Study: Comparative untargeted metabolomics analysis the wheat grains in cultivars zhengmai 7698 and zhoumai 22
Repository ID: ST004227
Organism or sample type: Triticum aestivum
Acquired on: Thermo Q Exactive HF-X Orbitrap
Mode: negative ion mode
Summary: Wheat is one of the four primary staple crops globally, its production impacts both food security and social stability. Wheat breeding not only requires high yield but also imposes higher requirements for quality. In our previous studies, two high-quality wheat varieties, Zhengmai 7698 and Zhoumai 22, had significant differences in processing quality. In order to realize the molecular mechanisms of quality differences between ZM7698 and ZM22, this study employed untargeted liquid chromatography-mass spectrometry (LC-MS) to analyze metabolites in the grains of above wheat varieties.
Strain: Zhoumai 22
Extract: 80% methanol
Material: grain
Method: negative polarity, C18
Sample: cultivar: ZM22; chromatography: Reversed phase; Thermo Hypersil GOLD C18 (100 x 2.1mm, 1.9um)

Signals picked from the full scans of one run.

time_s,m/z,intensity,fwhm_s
712,260.902,2.0e6,29
712,170.832,1.9e6,6
712,360.863,1.9e6,4
712,440.816,1.9e6,7
712,173.894,1.8e6,7
712,168.934,1.7e6,4
712,159.859,1.7e6,4
712,189.858,1.7e6,4
712,122.893,1.6e6,5
712,286.854,1.6e6,4
712,181.917,1.6e6,4
712,432.857,1.6e6,9
712,195.953,1.5e6,4
712,125.872,1.5e6,4
712,232.902,1.5e6,4
712,166.832,1.4e6,4
712,134.894,1.4e6,4
712,175.891,1.3e6,5
713,172.867,7.5e6,9
713,174.966,2.7e6,4
713,152.944,2.6e6,6
713,174.864,1.4e6,8
713,168.920,1.3e6,6
